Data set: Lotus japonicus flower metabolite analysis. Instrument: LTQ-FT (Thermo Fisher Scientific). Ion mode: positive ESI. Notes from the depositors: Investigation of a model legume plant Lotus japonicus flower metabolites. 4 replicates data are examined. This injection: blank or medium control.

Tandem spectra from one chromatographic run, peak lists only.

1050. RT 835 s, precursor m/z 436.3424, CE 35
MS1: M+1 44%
mz 149.074 intens 111
mz 278.950 intens 179
mz 390.911 intens 9999
mz 391.976 intens 1942

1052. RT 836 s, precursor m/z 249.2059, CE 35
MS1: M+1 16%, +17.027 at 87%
mz 100.903 intens 537
mz 115.034 intens 3776
mz 116.081 intens 269
mz 117.093 intens 1490
mz 133.062 intens 157
mz 135.015 intens 162
mz 172.997 intens 9999
mz 174.040 intens 1210
mz 175.036 intens 927
mz 191.099 intens 116
mz 208.972 intens 338
mz 230.860 intens 567
mz 231.994 intens 202
mz 232.954 intens 103

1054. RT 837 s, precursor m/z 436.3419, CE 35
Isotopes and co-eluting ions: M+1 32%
mz 149.048 intens 140
mz 390.993 intens 9999
mz 391.995 intens 2278
mz 393.039 intens 121

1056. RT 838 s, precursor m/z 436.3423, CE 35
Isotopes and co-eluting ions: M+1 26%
mz 149.002 intens 139
mz 260.826 intens 115
mz 390.954 intens 9999
mz 391.983 intens 2021

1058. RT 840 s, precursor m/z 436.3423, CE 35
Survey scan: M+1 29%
mz 149.010 intens 114
mz 260.738 intens 122
mz 279.005 intens 103
mz 390.919 intens 9999
mz 391.953 intens 2481
mz 392.906 intens 108

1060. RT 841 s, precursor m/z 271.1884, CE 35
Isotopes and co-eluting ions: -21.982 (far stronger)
mz 127.081 intens 800
mz 134.868 intens 612
mz 211.002 intens 1224
mz 224.945 intens 4443
mz 225.993 intens 457
mz 227.224 intens 995
mz 228.980 intens 4858
mz 229.972 intens 3117
mz 230.924 intens 9999
mz 247.986 intens 1804
mz 248.889 intens 621
mz 252.876 intens 5522
mz 253.933 intens 1586
mz 255.224 intens 1908

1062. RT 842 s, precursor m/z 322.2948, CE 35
mz 149.005 intens 842
mz 190.773 intens 1067
mz 268.254 intens 9999
mz 274.894 intens 2428
mz 275.940 intens 4516
mz 276.949 intens 3271
mz 277.850 intens 1074
mz 279.876 intens 6127
mz 280.898 intens 6098
mz 282.017 intens 2597
mz 299.736 intens 942
mz 302.933 intens 1827
mz 303.876 intens 1715
mz 304.717 intens 2929

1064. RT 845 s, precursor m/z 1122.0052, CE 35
mz 665.826 intens 525
mz 678.078 intens 402
mz 757.968 intens 308
mz 766.016 intens 716
mz 766.995 intens 651
mz 778.025 intens 1179
mz 790.151 intens 452
mz 877.910 intens 2746
mz 879.055 intens 1046
mz 889.914 intens 3315
mz 890.968 intens 1187
mz 969.893 intens 351
mz 989.930 intens 9999
mz 990.932 intens 2270

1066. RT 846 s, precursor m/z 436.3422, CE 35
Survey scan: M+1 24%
mz 149.085 intens 109
mz 278.972 intens 103
mz 390.936 intens 9999
mz 392.006 intens 2116

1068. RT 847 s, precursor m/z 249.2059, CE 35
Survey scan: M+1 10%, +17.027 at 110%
mz 101.035 intens 599
mz 114.968 intens 3332
mz 115.931 intens 288
mz 116.951 intens 1324
mz 132.876 intens 108
mz 173.022 intens 9999
mz 174.001 intens 1110
mz 175.015 intens 897
mz 190.987 intens 173
mz 204.852 intens 133
mz 209.060 intens 185
mz 230.991 intens 633

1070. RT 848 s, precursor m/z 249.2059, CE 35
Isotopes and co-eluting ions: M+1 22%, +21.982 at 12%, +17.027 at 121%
mz 101.008 intens 566
mz 114.969 intens 3142
mz 116.064 intens 337
mz 117.116 intens 1318
mz 132.916 intens 134
mz 158.979 intens 132
mz 173.001 intens 9999
mz 174.026 intens 1129
mz 175.085 intens 597
mz 191.058 intens 151
mz 205.174 intens 178
mz 208.971 intens 117
mz 230.917 intens 413
mz 233.019 intens 178

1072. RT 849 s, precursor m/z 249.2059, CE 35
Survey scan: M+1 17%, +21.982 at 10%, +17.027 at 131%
mz 100.957 intens 588
mz 115.005 intens 3459
mz 116.042 intens 268
mz 116.980 intens 1323
mz 132.902 intens 121
mz 135.000 intens 121
mz 172.971 intens 9999
mz 174.027 intens 1000
mz 175.008 intens 999
mz 175.991 intens 115
mz 205.066 intens 149
mz 209.104 intens 171
mz 231.023 intens 526
mz 231.954 intens 130

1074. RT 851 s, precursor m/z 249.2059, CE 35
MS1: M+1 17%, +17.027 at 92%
mz 100.932 intens 724
mz 114.934 intens 3254
mz 115.844 intens 282
mz 116.984 intens 1501
mz 132.952 intens 190
mz 159.001 intens 118
mz 172.961 intens 9999
mz 173.997 intens 1494
mz 174.955 intens 801
mz 191.232 intens 144
mz 205.055 intens 313
mz 208.980 intens 332
mz 230.949 intens 480
mz 233.229 intens 183

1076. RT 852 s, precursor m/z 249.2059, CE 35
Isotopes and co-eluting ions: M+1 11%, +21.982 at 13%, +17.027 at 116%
mz 101.031 intens 524
mz 114.974 intens 3205
mz 116.051 intens 296
mz 117.093 intens 1122
mz 132.885 intens 169
mz 172.977 intens 9999
mz 173.998 intens 985
mz 174.990 intens 879
mz 208.920 intens 191
mz 230.970 intens 502
mz 232.121 intens 111

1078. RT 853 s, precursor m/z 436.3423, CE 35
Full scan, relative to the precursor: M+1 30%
mz 149.083 intens 186
mz 260.728 intens 146
mz 278.850 intens 130
mz 390.911 intens 9999
mz 391.950 intens 2485

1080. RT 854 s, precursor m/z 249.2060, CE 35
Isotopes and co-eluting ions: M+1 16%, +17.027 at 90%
mz 100.996 intens 591
mz 114.998 intens 3222
mz 115.974 intens 218
mz 116.983 intens 1428
mz 133.087 intens 144
mz 159.051 intens 136
mz 172.972 intens 9999
mz 174.018 intens 1132
mz 174.973 intens 705
mz 191.015 intens 112
mz 209.011 intens 205
mz 230.958 intens 451
mz 232.124 intens 111

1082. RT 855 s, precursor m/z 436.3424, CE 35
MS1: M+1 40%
mz 148.990 intens 115
mz 390.931 intens 9999
mz 391.992 intens 2024

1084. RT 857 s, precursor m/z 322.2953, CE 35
mz 149.098 intens 1110
mz 268.167 intens 9999
mz 269.280 intens 606
mz 275.033 intens 1889
mz 275.865 intens 1731
mz 276.864 intens 1888
mz 279.115 intens 765
mz 279.995 intens 3794
mz 280.971 intens 4541
mz 282.053 intens 1715
mz 301.010 intens 565
mz 302.924 intens 1114
mz 303.890 intens 817
mz 304.989 intens 1920

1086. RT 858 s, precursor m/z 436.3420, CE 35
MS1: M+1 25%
mz 148.952 intens 148
mz 279.116 intens 123
mz 390.944 intens 9999
mz 392.003 intens 2447

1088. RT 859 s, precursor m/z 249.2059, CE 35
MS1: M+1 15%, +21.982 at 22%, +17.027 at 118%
mz 101.110 intens 617
mz 114.951 intens 3603
mz 116.977 intens 1333
mz 133.103 intens 153
mz 173.031 intens 9999
mz 174.033 intens 1260
mz 175.096 intens 667
mz 191.068 intens 141
mz 192.977 intens 113
mz 205.070 intens 163
mz 208.975 intens 176
mz 230.899 intens 616
mz 233.072 intens 139

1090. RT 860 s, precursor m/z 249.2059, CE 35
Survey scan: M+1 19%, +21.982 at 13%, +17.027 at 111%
mz 101.003 intens 570
mz 114.976 intens 3762
mz 115.960 intens 289
mz 116.955 intens 1371
mz 118.065 intens 108
mz 133.051 intens 154
mz 172.955 intens 9999
mz 174.065 intens 1050
mz 174.976 intens 758
mz 191.145 intens 119
mz 204.950 intens 109
mz 209.042 intens 211
mz 231.011 intens 439

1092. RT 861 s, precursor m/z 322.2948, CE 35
mz 212.137 intens 456
mz 249.227 intens 756
mz 265.888 intens 435
mz 268.230 intens 9999
mz 275.101 intens 1603
mz 275.924 intens 2135
mz 276.989 intens 1121
mz 279.979 intens 1846
mz 280.881 intens 3069
mz 281.951 intens 1669
mz 303.008 intens 518
mz 304.152 intens 659
mz 304.886 intens 695
mz 305.806 intens 619

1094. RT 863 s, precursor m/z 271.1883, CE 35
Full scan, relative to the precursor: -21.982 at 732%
mz 147.134 intens 531
mz 153.095 intens 501
mz 215.029 intens 538
mz 223.946 intens 781
mz 225.017 intens 1887
mz 225.973 intens 1001
mz 227.202 intens 640
mz 229.014 intens 3532
mz 230.037 intens 3364
mz 230.984 intens 9999
mz 246.755 intens 513
mz 253.076 intens 3205
mz 254.204 intens 992
mz 254.993 intens 1714

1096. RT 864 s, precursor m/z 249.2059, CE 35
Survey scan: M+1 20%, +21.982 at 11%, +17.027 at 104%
mz 101.074 intens 535
mz 114.988 intens 3239
mz 116.042 intens 292
mz 117.015 intens 1168
mz 133.118 intens 131
mz 159.021 intens 120
mz 173.008 intens 9999
mz 174.113 intens 1233
mz 175.104 intens 799
mz 191.045 intens 109
mz 204.985 intens 128
mz 209.009 intens 199
mz 230.856 intens 519

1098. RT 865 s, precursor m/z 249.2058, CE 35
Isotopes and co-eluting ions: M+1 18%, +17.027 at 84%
mz 100.954 intens 669
mz 114.984 intens 3686
mz 116.985 intens 1210
mz 118.079 intens 103
mz 133.008 intens 183
mz 172.941 intens 9999
mz 174.014 intens 1110
mz 174.973 intens 742
mz 205.094 intens 138
mz 209.049 intens 208
mz 230.980 intens 561
mz 233.092 intens 105

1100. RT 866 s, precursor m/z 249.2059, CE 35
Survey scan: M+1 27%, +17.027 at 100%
mz 100.992 intens 650
mz 114.950 intens 3069
mz 116.032 intens 335
mz 116.996 intens 1360
mz 132.986 intens 109
mz 173.006 intens 9999
mz 174.051 intens 992
mz 175.073 intens 753
mz 209.015 intens 204
mz 231.017 intens 450
mz 232.072 intens 128
mz 233.169 intens 107

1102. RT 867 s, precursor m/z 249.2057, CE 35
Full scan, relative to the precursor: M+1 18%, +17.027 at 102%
mz 100.976 intens 573
mz 114.973 intens 3554
mz 116.145 intens 304
mz 117.044 intens 1235
mz 133.122 intens 228
mz 173.009 intens 9999
mz 174.022 intens 1120
mz 175.045 intens 814
mz 176.080 intens 102
mz 191.057 intens 134
mz 205.079 intens 140
mz 209.005 intens 259
mz 230.991 intens 629
mz 232.013 intens 108

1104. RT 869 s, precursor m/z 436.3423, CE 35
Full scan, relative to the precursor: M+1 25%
mz 149.067 intens 126
mz 390.908 intens 9999
mz 391.991 intens 2170

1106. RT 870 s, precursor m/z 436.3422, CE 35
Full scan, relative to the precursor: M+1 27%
mz 149.081 intens 137
mz 260.754 intens 145
mz 278.969 intens 129
mz 390.924 intens 9999
mz 392.011 intens 2400

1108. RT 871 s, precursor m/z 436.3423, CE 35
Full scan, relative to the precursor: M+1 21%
mz 149.002 intens 169
mz 278.893 intens 115
mz 390.961 intens 9999
mz 391.971 intens 2595

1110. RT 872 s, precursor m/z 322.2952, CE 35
mz 191.148 intens 576
mz 268.276 intens 9999
mz 274.994 intens 1612
mz 275.876 intens 1798
mz 276.971 intens 1341
mz 280.022 intens 3750
mz 281.066 intens 2514
mz 282.063 intens 1570
mz 294.997 intens 525
mz 297.983 intens 546
mz 298.735 intens 410
mz 303.154 intens 1429
mz 304.176 intens 767
mz 305.049 intens 1622

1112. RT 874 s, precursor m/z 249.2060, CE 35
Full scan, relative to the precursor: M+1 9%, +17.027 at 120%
mz 101.024 intens 638
mz 114.933 intens 3293
mz 117.112 intens 1241
mz 173.031 intens 9999
mz 174.054 intens 1034
mz 175.032 intens 792
mz 176.003 intens 125
mz 191.128 intens 122
mz 193.025 intens 117
mz 205.023 intens 156
mz 208.870 intens 200
mz 230.991 intens 500
mz 232.057 intens 159
mz 233.094 intens 121

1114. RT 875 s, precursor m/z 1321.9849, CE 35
mz 765.852 intens 975
mz 865.914 intens 995
mz 878.049 intens 1841
mz 966.034 intens 632
mz 977.941 intens 2871
mz 979.156 intens 1089
mz 989.961 intens 3906
mz 991.231 intens 495
mz 1077.996 intens 2108
mz 1078.936 intens 839
mz 1090.001 intens 7221
mz 1090.944 intens 1774
mz 1190.003 intens 9999
mz 1191.114 intens 1565

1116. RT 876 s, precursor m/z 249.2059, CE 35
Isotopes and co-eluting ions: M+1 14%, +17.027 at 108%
mz 101.085 intens 647
mz 114.998 intens 3171
mz 116.099 intens 238
mz 117.036 intens 1228
mz 133.016 intens 166
mz 173.001 intens 9999
mz 174.025 intens 1218
mz 174.967 intens 633
mz 204.933 intens 128
mz 208.910 intens 192
mz 230.965 intens 609

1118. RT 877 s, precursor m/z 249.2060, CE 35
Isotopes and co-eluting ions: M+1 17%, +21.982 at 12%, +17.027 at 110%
mz 101.010 intens 619
mz 114.997 intens 3527
mz 117.009 intens 1102
mz 118.091 intens 109
mz 133.004 intens 151
mz 135.042 intens 119
mz 173.049 intens 9999
mz 174.047 intens 1174
mz 175.004 intens 643
mz 175.981 intens 130
mz 204.902 intens 187
mz 209.072 intens 184
mz 230.880 intens 521
mz 233.021 intens 166

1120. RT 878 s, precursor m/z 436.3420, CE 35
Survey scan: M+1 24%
mz 148.991 intens 121
mz 260.761 intens 157
mz 278.934 intens 172
mz 390.970 intens 9999
mz 392.078 intens 2364
mz 417.778 intens 113

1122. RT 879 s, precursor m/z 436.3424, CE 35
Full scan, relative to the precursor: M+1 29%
mz 148.976 intens 124
mz 278.983 intens 134
mz 390.983 intens 9999
mz 391.980 intens 2505
mz 392.923 intens 115

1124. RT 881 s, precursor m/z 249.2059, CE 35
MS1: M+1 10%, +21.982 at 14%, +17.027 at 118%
mz 100.990 intens 673
mz 114.990 intens 3159
mz 116.125 intens 301
mz 117.067 intens 1211
mz 132.973 intens 109
mz 159.173 intens 105
mz 172.954 intens 9999
mz 174.041 intens 1056
mz 174.968 intens 681
mz 191.100 intens 157
mz 204.949 intens 141
mz 209.102 intens 163
mz 230.950 intens 712

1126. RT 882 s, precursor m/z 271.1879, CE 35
mz 126.902 intens 503
mz 158.989 intens 305
mz 178.048 intens 341
mz 197.020 intens 550
mz 216.045 intens 496
mz 225.132 intens 2380
mz 226.208 intens 1446
mz 228.237 intens 735
mz 229.077 intens 4846
mz 230.004 intens 2705
mz 230.945 intens 9999
mz 253.138 intens 4938
mz 254.083 intens 1128
mz 255.085 intens 906

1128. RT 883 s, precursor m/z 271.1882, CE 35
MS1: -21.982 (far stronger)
mz 126.989 intens 707
mz 208.977 intens 943
mz 212.089 intens 641
mz 225.114 intens 3493
mz 226.030 intens 1593
mz 227.204 intens 829
mz 229.102 intens 5580
mz 230.174 intens 5151
mz 230.941 intens 9999
mz 235.056 intens 918
mz 250.988 intens 1031
mz 252.065 intens 1799
mz 253.130 intens 7114
mz 254.113 intens 1235

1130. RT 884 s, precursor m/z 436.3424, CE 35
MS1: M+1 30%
mz 149.032 intens 128
mz 260.174 intens 114
mz 278.942 intens 134
mz 390.931 intens 9999
mz 391.990 intens 2184

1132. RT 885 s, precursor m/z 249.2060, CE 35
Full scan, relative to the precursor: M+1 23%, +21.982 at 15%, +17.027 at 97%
mz 100.957 intens 641
mz 114.938 intens 3142
mz 115.926 intens 340
mz 116.942 intens 1456
mz 133.005 intens 146
mz 173.007 intens 9999
mz 174.034 intens 1254
mz 175.045 intens 782
mz 191.183 intens 147
mz 205.115 intens 150
mz 208.989 intens 144
mz 230.990 intens 490

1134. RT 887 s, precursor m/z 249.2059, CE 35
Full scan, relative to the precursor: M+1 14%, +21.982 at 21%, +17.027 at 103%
mz 101.107 intens 635
mz 115.018 intens 2973
mz 116.099 intens 286
mz 117.098 intens 1257
mz 118.138 intens 102
mz 132.991 intens 142
mz 159.012 intens 117
mz 172.988 intens 9999
mz 174.043 intens 1131
mz 174.980 intens 788
mz 204.816 intens 142
mz 209.062 intens 145
mz 230.924 intens 487
mz 233.032 intens 109

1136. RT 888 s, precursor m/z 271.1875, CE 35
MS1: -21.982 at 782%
mz 127.071 intens 839
mz 224.148 intens 973
mz 225.112 intens 822
mz 225.986 intens 676
mz 229.130 intens 3889
mz 229.978 intens 4414
mz 230.970 intens 9999
mz 235.127 intens 908
mz 246.860 intens 684
mz 252.102 intens 742
mz 253.079 intens 6830
mz 254.079 intens 1460
mz 255.004 intens 2010
mz 260.203 intens 708

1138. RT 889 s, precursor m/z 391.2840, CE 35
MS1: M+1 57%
mz 148.946 intens 9999
mz 150.083 intens 945
mz 151.066 intens 138
mz 167.079 intens 1992
mz 167.973 intens 143
mz 260.065 intens 511
mz 260.742 intens 1244
mz 261.764 intens 282
mz 278.890 intens 3654
mz 279.887 intens 469
mz 345.050 intens 224
mz 346.987 intens 146
mz 349.783 intens 135

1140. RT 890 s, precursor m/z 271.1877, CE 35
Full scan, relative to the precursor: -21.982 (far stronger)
mz 127.010 intens 564
mz 155.095 intens 486
mz 183.021 intens 524
mz 211.161 intens 537
mz 215.022 intens 909
mz 223.825 intens 1389
mz 224.985 intens 2959
mz 227.034 intens 702
mz 228.967 intens 5854
mz 229.912 intens 2893
mz 230.974 intens 9999
mz 253.129 intens 6987
mz 254.248 intens 995
mz 255.292 intens 668

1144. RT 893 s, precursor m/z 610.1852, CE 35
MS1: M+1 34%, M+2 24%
mz 221.239 intens 875
mz 251.095 intens 340
mz 266.987 intens 2380
mz 268.080 intens 584
mz 281.146 intens 1218
mz 282.163 intens 181
mz 285.043 intens 439
mz 298.910 intens 191
mz 355.051 intens 9999
mz 356.049 intens 3244
mz 370.990 intens 604
mz 415.088 intens 373
mz 489.004 intens 534
mz 576.890 intens 265

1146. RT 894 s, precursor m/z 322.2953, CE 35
mz 191.171 intens 545
mz 249.100 intens 1443
mz 258.991 intens 516
mz 268.147 intens 9999
mz 275.003 intens 1485
mz 275.797 intens 1461
mz 276.931 intens 1918
mz 277.921 intens 630
mz 279.990 intens 4228
mz 281.055 intens 1981
mz 282.101 intens 1488
mz 293.791 intens 913
mz 302.695 intens 1701
mz 305.033 intens 1260

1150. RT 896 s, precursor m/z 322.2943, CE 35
mz 191.019 intens 423
mz 212.099 intens 606
mz 248.862 intens 422
mz 268.162 intens 9999
mz 274.985 intens 2629
mz 275.850 intens 2807
mz 276.920 intens 1462
mz 279.845 intens 2837
mz 280.885 intens 4345
mz 282.045 intens 1236
mz 303.077 intens 2020
mz 304.041 intens 1027
mz 305.089 intens 1736
mz 305.878 intens 601

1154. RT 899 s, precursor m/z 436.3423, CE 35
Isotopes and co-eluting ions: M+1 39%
mz 149.052 intens 114
mz 390.962 intens 9999
mz 392.002 intens 2556

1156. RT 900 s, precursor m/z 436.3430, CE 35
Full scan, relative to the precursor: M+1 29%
mz 148.943 intens 152
mz 390.966 intens 9999
mz 391.958 intens 2375

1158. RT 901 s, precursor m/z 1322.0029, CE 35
mz 766.024 intens 558
mz 766.993 intens 556
mz 778.049 intens 542
mz 877.982 intens 1711
mz 977.920 intens 3376
mz 978.914 intens 876
mz 989.913 intens 4240
mz 991.007 intens 1145
mz 1077.911 intens 1957
mz 1078.982 intens 840
mz 1089.987 intens 9418
mz 1090.993 intens 2370
mz 1189.871 intens 9999
mz 1190.955 intens 1362

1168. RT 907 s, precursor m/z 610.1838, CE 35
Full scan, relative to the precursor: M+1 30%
mz 221.097 intens 439
mz 251.107 intens 376
mz 267.123 intens 2925
mz 268.144 intens 580
mz 281.164 intens 1166
mz 282.208 intens 147
mz 284.934 intens 690
mz 298.688 intens 226
mz 355.040 intens 9999
mz 356.124 intens 2976
mz 370.969 intens 539
mz 415.039 intens 174
mz 428.980 intens 173
mz 576.724 intens 153

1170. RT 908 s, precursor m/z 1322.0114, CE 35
mz 765.930 intens 714
mz 866.997 intens 427
mz 877.913 intens 1737
mz 878.854 intens 444
mz 977.986 intens 2505
mz 979.048 intens 1019
mz 989.951 intens 3610
mz 990.996 intens 732
mz 1077.954 intens 2427
mz 1079.046 intens 649
mz 1089.925 intens 6796
mz 1090.841 intens 1067
mz 1189.875 intens 9999
mz 1191.053 intens 1981

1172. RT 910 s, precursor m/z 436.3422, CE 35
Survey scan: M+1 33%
mz 148.990 intens 113
mz 278.842 intens 109
mz 390.977 intens 9999
mz 391.967 intens 2090
mz 392.939 intens 100

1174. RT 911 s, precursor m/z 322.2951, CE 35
mz 177.066 intens 417
mz 190.924 intens 443
mz 268.210 intens 9999
mz 275.113 intens 932
mz 276.078 intens 1245
mz 277.176 intens 857
mz 279.955 intens 2737
mz 280.896 intens 1957
mz 281.941 intens 1623
mz 295.018 intens 654
mz 302.854 intens 546
mz 304.189 intens 760
mz 305.158 intens 1307
mz 305.940 intens 465

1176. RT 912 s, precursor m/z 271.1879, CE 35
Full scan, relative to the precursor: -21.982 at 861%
mz 134.889 intens 1290
mz 141.055 intens 816
mz 211.212 intens 940
mz 214.108 intens 767
mz 223.919 intens 756
mz 225.097 intens 2593
mz 226.286 intens 1321
mz 228.991 intens 5175
mz 229.933 intens 4257
mz 230.923 intens 9999
mz 248.761 intens 1009
mz 249.881 intens 903
mz 253.074 intens 6591
mz 253.877 intens 2196

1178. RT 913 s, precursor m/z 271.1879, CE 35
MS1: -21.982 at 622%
mz 178.025 intens 816
mz 211.050 intens 1498
mz 223.763 intens 951
mz 224.974 intens 3125
mz 226.081 intens 1109
mz 226.996 intens 716
mz 229.135 intens 4995
mz 229.927 intens 3706
mz 230.951 intens 9999
mz 235.197 intens 683
mz 248.851 intens 727
mz 251.909 intens 991
mz 253.016 intens 5053
mz 254.206 intens 2127

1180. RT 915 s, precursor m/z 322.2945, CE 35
mz 149.015 intens 712
mz 226.949 intens 584
mz 249.172 intens 571
mz 268.227 intens 9999
mz 275.128 intens 1819
mz 276.145 intens 1611
mz 277.148 intens 897
mz 280.000 intens 3108
mz 281.055 intens 3347
mz 281.941 intens 1598
mz 299.833 intens 594
mz 303.007 intens 1974
mz 303.963 intens 1017
mz 305.084 intens 807

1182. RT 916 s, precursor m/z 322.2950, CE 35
mz 148.918 intens 609
mz 268.099 intens 9999
mz 269.294 intens 620
mz 275.116 intens 1317
mz 275.969 intens 2242
mz 276.965 intens 1555
mz 277.945 intens 809
mz 279.869 intens 3132
mz 280.909 intens 4748
mz 281.939 intens 1554
mz 293.904 intens 749
mz 295.152 intens 976
mz 302.734 intens 657
mz 305.087 intens 2130

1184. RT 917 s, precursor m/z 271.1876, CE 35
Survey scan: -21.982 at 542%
mz 135.002 intens 726
mz 207.078 intens 511
mz 223.995 intens 900
mz 224.979 intens 2109
mz 228.852 intens 5566
mz 229.939 intens 3337
mz 230.962 intens 9999
mz 235.044 intens 1051
mz 247.839 intens 840
mz 251.085 intens 1023
mz 252.143 intens 1754
mz 253.120 intens 5829
mz 254.093 intens 1163
mz 255.015 intens 1099

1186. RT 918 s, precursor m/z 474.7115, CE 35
mz 279.770 intens 4367
mz 327.932 intens 3767
mz 334.813 intens 3542
mz 385.834 intens 3130
mz 427.053 intens 7958
mz 428.014 intens 4858
mz 428.843 intens 9999
mz 429.880 intens 3283
mz 433.014 intens 3083
mz 434.442 intens 3137
mz 437.827 intens 3872
mz 453.930 intens 3479
mz 457.077 intens 7983
mz 458.240 intens 3183

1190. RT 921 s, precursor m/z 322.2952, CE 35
mz 149.086 intens 585
mz 191.230 intens 539
mz 262.978 intens 544
mz 268.153 intens 9999
mz 275.057 intens 2148
mz 276.065 intens 1766
mz 277.044 intens 963
mz 279.780 intens 3037
mz 280.838 intens 3022
mz 281.994 intens 1755
mz 298.088 intens 563
mz 303.062 intens 1097
mz 303.912 intens 573
mz 305.034 intens 2544

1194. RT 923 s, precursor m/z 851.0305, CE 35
mz 460.412 intens 5429
mz 582.500 intens 8046
mz 678.008 intens 2844
mz 713.037 intens 6694
mz 715.645 intens 9999
mz 739.742 intens 2452
mz 766.713 intens 2551
mz 791.508 intens 5869
mz 796.337 intens 6484
mz 805.465 intens 9779
mz 814.399 intens 5668
mz 822.970 intens 4543
mz 831.304 intens 3388
mz 834.320 intens 4458

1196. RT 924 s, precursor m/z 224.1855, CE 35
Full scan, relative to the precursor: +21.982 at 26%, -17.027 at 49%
mz 177.130 intens 109
mz 197.191 intens 358
mz 207.065 intens 9999
mz 208.086 intens 187

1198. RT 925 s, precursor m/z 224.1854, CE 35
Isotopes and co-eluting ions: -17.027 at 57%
mz 165.075 intens 130
mz 177.007 intens 128
mz 197.183 intens 403
mz 207.034 intens 9999
mz 208.054 intens 202

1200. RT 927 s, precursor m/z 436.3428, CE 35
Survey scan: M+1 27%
mz 279.005 intens 132
mz 390.946 intens 9999
mz 391.963 intens 2254

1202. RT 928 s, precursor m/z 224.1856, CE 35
mz 165.043 intens 171
mz 177.012 intens 135
mz 197.112 intens 358
mz 205.133 intens 116
mz 207.095 intens 9999
mz 208.100 intens 262

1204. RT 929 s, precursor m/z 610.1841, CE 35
mz 221.123 intens 786
mz 249.069 intens 200
mz 250.973 intens 286
mz 267.037 intens 2015
mz 268.046 intens 497
mz 281.119 intens 1581
mz 282.207 intens 191
mz 285.073 intens 541
mz 298.816 intens 225
mz 355.014 intens 9999
mz 356.101 intens 3051
mz 371.052 intens 591
mz 489.036 intens 371
mz 576.984 intens 257

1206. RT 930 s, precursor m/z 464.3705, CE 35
mz 269.316 intens 1042
mz 269.923 intens 820
mz 327.763 intens 586
mz 329.279 intens 845
mz 349.155 intens 604
mz 355.099 intens 864
mz 397.243 intens 864
mz 417.008 intens 1240
mz 418.005 intens 3647
mz 419.016 intens 9999
mz 423.207 intens 1665
mz 424.152 intens 846
mz 445.732 intens 3881
mz 446.720 intens 3840

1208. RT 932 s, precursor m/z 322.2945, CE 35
mz 212.233 intens 691
mz 249.203 intens 473
mz 268.095 intens 9999
mz 275.270 intens 1618
mz 276.030 intens 984
mz 277.162 intens 1232
mz 279.982 intens 2690
mz 280.988 intens 1609
mz 281.943 intens 1617
mz 286.997 intens 652
mz 302.965 intens 1477
mz 304.136 intens 828
mz 305.014 intens 1282
mz 305.890 intens 514

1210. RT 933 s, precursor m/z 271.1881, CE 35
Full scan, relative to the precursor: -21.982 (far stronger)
mz 135.011 intens 1195
mz 147.193 intens 713
mz 199.037 intens 815
mz 211.041 intens 1328
mz 224.773 intens 3300
mz 228.856 intens 5043
mz 229.873 intens 3720
mz 230.935 intens 9999
mz 246.927 intens 1033
mz 248.956 intens 986
mz 252.134 intens 2641
mz 252.989 intens 7568
mz 254.007 intens 1732
mz 255.089 intens 1125

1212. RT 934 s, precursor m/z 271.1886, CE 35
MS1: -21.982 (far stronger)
mz 134.879 intens 897
mz 155.188 intens 651
mz 182.069 intens 831
mz 224.936 intens 5483
mz 225.942 intens 1789
mz 228.819 intens 5473
mz 229.908 intens 7699
mz 230.864 intens 9999
mz 243.120 intens 650
mz 246.957 intens 696
mz 248.730 intens 1036
mz 253.051 intens 6659
mz 254.213 intens 1567
mz 256.040 intens 848

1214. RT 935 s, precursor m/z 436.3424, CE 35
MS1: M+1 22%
mz 149.010 intens 142
mz 279.093 intens 117
mz 390.966 intens 9999
mz 391.977 intens 2450
mz 392.960 intens 104

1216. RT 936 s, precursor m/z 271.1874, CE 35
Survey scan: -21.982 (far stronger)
mz 193.930 intens 788
mz 213.037 intens 756
mz 224.001 intens 1438
mz 225.097 intens 2556
mz 226.185 intens 1368
mz 228.875 intens 3933
mz 229.943 intens 4494
mz 230.919 intens 9999
mz 248.147 intens 704
mz 248.789 intens 1520
mz 252.279 intens 2425
mz 253.002 intens 5869
mz 253.977 intens 1683
mz 254.991 intens 1098

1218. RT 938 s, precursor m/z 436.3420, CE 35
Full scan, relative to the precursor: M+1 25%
mz 149.030 intens 202
mz 390.966 intens 9999
mz 391.978 intens 2463

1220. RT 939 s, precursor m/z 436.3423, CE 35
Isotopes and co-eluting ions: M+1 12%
mz 149.119 intens 142
mz 279.104 intens 141
mz 390.927 intens 9999
mz 391.994 intens 2163

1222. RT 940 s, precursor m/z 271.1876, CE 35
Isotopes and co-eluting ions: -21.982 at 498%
mz 109.044 intens 441
mz 135.002 intens 601
mz 145.142 intens 414
mz 211.023 intens 486
mz 223.971 intens 914
mz 225.063 intens 1507
mz 226.917 intens 409
mz 228.909 intens 4148
mz 229.946 intens 4389
mz 230.898 intens 9999
mz 252.014 intens 700
mz 253.086 intens 5639
mz 254.160 intens 2106
mz 255.150 intens 1157

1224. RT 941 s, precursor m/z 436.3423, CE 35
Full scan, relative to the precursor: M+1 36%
mz 149.128 intens 177
mz 390.945 intens 9999
mz 391.984 intens 2392

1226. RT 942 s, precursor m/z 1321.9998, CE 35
mz 765.986 intens 1221
mz 857.911 intens 537
mz 865.907 intens 945
mz 866.951 intens 514
mz 877.862 intens 2697
mz 978.112 intens 4206
mz 989.983 intens 4628
mz 990.989 intens 616
mz 1077.886 intens 1627
mz 1079.053 intens 946
mz 1089.937 intens 6830
mz 1090.946 intens 2539
mz 1189.949 intens 9999
mz 1191.118 intens 3540

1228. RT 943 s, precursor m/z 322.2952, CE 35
mz 190.942 intens 594
mz 212.165 intens 639
mz 259.029 intens 391
mz 261.068 intens 446
mz 268.099 intens 9999
mz 275.022 intens 1101
mz 275.946 intens 1226
mz 276.949 intens 1431
mz 278.215 intens 499
mz 279.205 intens 879
mz 280.031 intens 2734
mz 281.006 intens 3713
mz 282.018 intens 1542
mz 305.050 intens 1349

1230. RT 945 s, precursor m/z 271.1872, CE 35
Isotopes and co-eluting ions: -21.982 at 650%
mz 85.039 intens 885
mz 211.015 intens 659
mz 225.238 intens 1732
mz 226.190 intens 1135
mz 229.067 intens 4865
mz 229.918 intens 5043
mz 230.967 intens 9999
mz 241.925 intens 616
mz 247.006 intens 1316
mz 247.938 intens 659
mz 252.101 intens 1653
mz 253.122 intens 7328
mz 254.116 intens 1903
mz 254.990 intens 1278

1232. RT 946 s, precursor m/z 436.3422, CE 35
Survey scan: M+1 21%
mz 149.143 intens 170
mz 390.940 intens 9999
mz 391.950 intens 2374

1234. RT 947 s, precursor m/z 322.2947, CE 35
mz 212.238 intens 719
mz 249.049 intens 629
mz 268.157 intens 9999
mz 274.962 intens 1379
mz 276.101 intens 1245
mz 277.042 intens 1116
mz 279.821 intens 1651
mz 280.921 intens 1922
mz 281.987 intens 1721
mz 303.121 intens 2023
mz 304.081 intens 1631
mz 305.109 intens 1909
mz 306.169 intens 949
mz 307.809 intens 1164

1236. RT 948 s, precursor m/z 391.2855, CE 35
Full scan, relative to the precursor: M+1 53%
mz 148.999 intens 9999
mz 150.107 intens 680
mz 151.114 intens 130
mz 166.938 intens 2280
mz 167.989 intens 273
mz 260.035 intens 435
mz 278.932 intens 3776
mz 279.981 intens 366
mz 347.115 intens 303
mz 350.905 intens 273

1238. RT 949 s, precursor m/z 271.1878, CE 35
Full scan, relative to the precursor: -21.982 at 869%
mz 135.109 intens 726
mz 147.088 intens 1018
mz 158.093 intens 789
mz 211.157 intens 1273
mz 225.194 intens 2727
mz 226.146 intens 756
mz 228.876 intens 5165
mz 229.922 intens 2956
mz 230.840 intens 9999
mz 235.212 intens 873
mz 251.890 intens 2221
mz 252.974 intens 6122
mz 253.772 intens 715
mz 255.056 intens 821

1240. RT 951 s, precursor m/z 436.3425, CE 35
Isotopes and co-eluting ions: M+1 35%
mz 149.114 intens 136
mz 279.025 intens 156
mz 390.967 intens 9999
mz 391.974 intens 2480
mz 418.285 intens 122

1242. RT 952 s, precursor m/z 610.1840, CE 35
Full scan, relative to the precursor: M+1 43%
mz 221.064 intens 521
mz 267.004 intens 2134
mz 268.076 intens 408
mz 281.085 intens 1215
mz 282.199 intens 226
mz 284.964 intens 806
mz 298.786 intens 226
mz 355.013 intens 9999
mz 356.096 intens 2934
mz 370.896 intens 507
mz 401.000 intens 224
mz 416.080 intens 269
mz 562.700 intens 308
mz 576.697 intens 204

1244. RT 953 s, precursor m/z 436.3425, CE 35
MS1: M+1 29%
mz 149.090 intens 187
mz 390.941 intens 9999
mz 391.977 intens 2267
mz 392.853 intens 108

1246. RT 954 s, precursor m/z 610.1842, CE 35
mz 221.091 intens 729
mz 251.078 intens 179
mz 267.016 intens 3056
mz 267.954 intens 727
mz 281.165 intens 1095
mz 284.952 intens 599
mz 285.998 intens 314
mz 355.044 intens 9999
mz 356.125 intens 2820
mz 370.986 intens 298
mz 414.958 intens 176
mz 563.724 intens 207
mz 577.256 intens 253
mz 593.168 intens 239

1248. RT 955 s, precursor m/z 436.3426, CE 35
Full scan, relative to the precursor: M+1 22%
mz 149.093 intens 161
mz 279.008 intens 117
mz 390.913 intens 9999
mz 391.945 intens 2295
mz 393.039 intens 115
